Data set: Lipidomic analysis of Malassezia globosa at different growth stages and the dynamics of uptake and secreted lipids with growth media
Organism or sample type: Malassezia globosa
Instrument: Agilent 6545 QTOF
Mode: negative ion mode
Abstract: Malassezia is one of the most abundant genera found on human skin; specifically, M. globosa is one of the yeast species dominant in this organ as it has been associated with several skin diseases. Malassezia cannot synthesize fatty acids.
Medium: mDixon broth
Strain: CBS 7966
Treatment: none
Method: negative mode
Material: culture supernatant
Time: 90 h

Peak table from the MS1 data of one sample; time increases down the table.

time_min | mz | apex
0.92 | 293.180 | 2.7e3
0.92 | 479.283 | 1.6e3
0.92 | 357.229 | 1.2e3
0.92 | 127.114 | 1.1e3
0.92 | 351.219 | 1.1e3
0.92 | 199.116 | 1.1e3
0.92 | 900.588 | 1.0e3
0.92 | 321.212 | 1.0e3
0.93 | 838.584 | 2.7e3
0.93 | 737.522 | 1.8e3
0.93 | 392.230 | 1.7e3
0.93 | 525.308 | 1.5e3
0.93 | 381.233 | 1.3e3
0.93 | 157.015 | 1.3e3
0.93 | 365.211 | 1.2e3
0.93 | 349.203 | 1.2e3
0.93 | 211.115 | 1.1e3
0.93 | 745.510 | 1.1e3
0.94 | 468.979 | 2.5e3
0.94 | 338.199 | 2.3e3
0.94 | 373.243 | 1.4e3
0.94 | 299.188 | 1.3e3
0.94 | 355.231 | 3.0e3
0.94 | 443.227 | 1.1e3
0.94 | 223.798 | 1.0e3
0.95 | 477.306 | 2.6e3
0.95 | 403.250 | 1.8e3
0.95 | 460.308 | 1.6e3
0.95 | 170.833 | 1.4e3
0.95 | 474.288 | 1.3e3
0.95 | 354.235 | 1.1e3
0.95 | 539.300 | 1.0e3
0.95 | 205.014 | 2.0e3
0.95 | 109.041 | 1.7e3
0.95 | 345.230 | 1.3e3
0.95 | 353.234 | 1.3e3
0.96 | 426.266 | 2.9e3
0.96 | 463.307 | 2.1e3
0.96 | 211.135 | 1.7e3
0.96 | 165.056 | 1.2e3
0.96 | 171.103 | 1.1e3
0.96 | 500.292 | 1.0e3
0.96 | 119.025 | 9.9e2
0.96 | 254.912 | 2.7e3
0.96 | 256.910 | 1.8e3
0.96 | 359.281 | 1.7e3
0.96 | 434.292 | 1.2e3
0.97 | 940.628 | 1.5e3
0.97 | 197.155 | 1.2e3
0.97 | 872.587 | 1.1e3
0.97 | 941.633 | 2.1e3
0.97 | 533.313 | 1.9e3
0.97 | 566.315 | 1.6e3
0.97 | 486.283 | 1.4e3
0.98 | 131.014 | 2.2e3
0.98 | 257.177 | 1.6e3
0.98 | 589.324 | 1.6e3
0.98 | 1354.924 | 1.3e3
0.98 | 606.326 | 1.1e3
0.98 | 479.266 | 1.0e3
0.98 | 607.328 | 1.0e3
0.99 | 935.579 | 1.9e3
0.99 | 1391.904 | 1.5e3
0.99 | 495.317 | 1.5e3
0.99 | 520.310 | 1.4e3
0.99 | 560.331 | 1.3e3
0.99 | 893.590 | 1.2e3
0.99 | 242.149 | 1.1e3
0.99 | 911.601 | 1.0e3
1.00 | 363.774 | 1.9e3
1.00 | 204.018 | 1.6e3
1.00 | 373.260 | 1.1e3
1.00 | 802.517 | 1.1e3
1.00 | 130.996 | 1.1e3
1.01 | 265.875 | 2.4e3
1.01 | 953.613 | 1.6e3
1.01 | 593.278 | 1.4e3
1.01 | 565.265 | 1.2e3
1.01 | 883.607 | 1.2e3
1.01 | 912.617 | 1.1e3
1.01 | 880.576 | 3.0e3
1.01 | 326.197 | 2.8e3
1.01 | 539.298 | 2.3e3
1.01 | 876.562 | 1.7e3
1.01 | 837.537 | 1.5e3
1.01 | 477.268 | 1.1e3
1.01 | 490.319 | 1.1e3
1.01 | 468.263 | 1.1e3
1.01 | 940.637 | 1.0e3
1.01 | 255.161 | 9.9e2
1.02 | 365.771 | 1.2e3
1.02 | 572.331 | 1.2e3
1.02 | 454.285 | 1.1e3
1.02 | 841.546 | 1.0e3
1.02 | 130.017 | 1.9e3
1.02 | 479.304 | 1.2e3
1.03 | 544.310 | 1.1e3
1.03 | 213.131 | 1.1e3
1.04 | 141.129 | 3.1e3
1.04 | 714.465 | 2.7e3
1.04 | 513.310 | 2.4e3
1.04 | 762.489 | 1.4e3
1.04 | 643.440 | 1.4e3
1.04 | 538.316 | 1.2e3
1.04 | 515.326 | 1.1e3
1.04 | 742.495 | 2.2e3
1.04 | 537.240 | 1.3e3
1.04 | 758.492 | 1.3e3
1.04 | 475.308 | 1.1e3
1.04 | 445.216 | 1.1e3
1.05 | 746.470 | 1.7e3
1.05 | 445.084 | 1.6e3
1.05 | 890.625 | 1.3e3
1.05 | 550.203 | 1.1e3
1.05 | 1369.308 | 1.1e3
1.05 | 445.236 | 1.0e3
1.05 | 543.233 | 1.0e3
1.05 | 445.048 | 1.7e3
1.05 | 922.619 | 1.4e3
1.05 | 949.618 | 1.2e3
1.06 | 549.235 | 1.6e3
1.06 | 965.610 | 1.3e3
1.06 | 496.307 | 1.3e3
1.06 | 1355.927 | 1.1e3
1.06 | 881.628 | 1.0e3
1.06 | 561.322 | 2.9e3
1.06 | 474.304 | 2.7e3
1.06 | 870.543 | 1.5e3
1.06 | 231.161 | 1.4e3
1.06 | 536.301 | 1.3e3
1.07 | 1368.917 | 2.2e3
1.07 | 516.296 | 2.0e3
1.07 | 590.315 | 1.7e3
1.07 | 786.521 | 1.4e3
1.07 | 520.328 | 1.4e3
1.07 | 608.322 | 1.0e3
1.07 | 243.160 | 1.5e3
1.07 | 975.614 | 1.3e3
1.07 | 1354.924 | 1.3e3
1.08 | 1384.887 | 2.3e3
1.08 | 211.088 | 1.1e3
1.09 | 477.324 | 1.9e3
1.09 | 921.611 | 1.8e3
1.09 | 388.208 | 2.7e3
1.09 | 237.150 | 1.0e3
1.10 | 1390.901 | 1.6e3
1.10 | 185.119 | 1.6e3
1.10 | 255.161 | 3.0e3
1.10 | 363.255 | 1.9e3
1.10 | 423.277 | 1.1e3
1.11 | 399.240 | 3.0e3
1.12 | 533.285 | 1.2e3
1.12 | 357.229 | 1.0e3
1.12 | 393.266 | 2.7e3
1.12 | 311.223 | 2.2e3
1.12 | 428.282 | 2.0e3
1.12 | 267.160 | 1.5e3
1.12 | 223.798 | 1.0e3
1.13 | 520.366 | 1.2e3
1.14 | 125.900 | 2.3e3
1.14 | 225.795 | 1.0e3
1.14 | 389.270 | 1.2e3
1.15 | 109.041 | 1.7e3
1.15 | 568.349 | 1.4e3
1.16 | 123.902 | 3.1e3
1.16 | 911.638 | 2.5e3
1.16 | 451.308 | 2.3e3
1.16 | 452.274 | 2.0e3
1.16 | 525.319 | 2.0e3
1.16 | 576.318 | 1.5e3
1.16 | 157.015 | 1.1e3
1.16 | 925.651 | 1.1e3
1.17 | 450.287 | 1.8e3
1.17 | 107.025 | 1.2e3
1.17 | 550.340 | 1.0e3
1.19 | 871.559 | 2.5e3
1.19 | 471.253 | 1.8e3
1.19 | 498.273 | 1.4e3
1.19 | 172.830 | 1.3e3
1.19 | 528.321 | 1.2e3
1.19 | 170.833 | 1.7e3
1.19 | 119.025 | 1.4e3
1.19 | 116.025 | 1.3e3
1.19 | 841.548 | 1.1e3
1.20 | 211.135 | 1.3e3
1.20 | 169.834 | 1.2e3
1.20 | 168.836 | 1.0e3
1.21 | 479.304 | 2.7e3
1.21 | 361.240 | 1.1e3
1.21 | 479.267 | 2.1e3
1.21 | 201.150 | 1.6e3
1.21 | 257.176 | 1.1e3
1.22 | 953.612 | 2.8e3
1.22 | 534.345 | 1.8e3
1.22 | 925.617 | 1.8e3
1.22 | 590.296 | 1.6e3
1.22 | 130.017 | 1.5e3
1.22 | 259.191 | 1.4e3
1.22 | 283.192 | 1.2e3
1.22 | 132.013 | 2.5e3
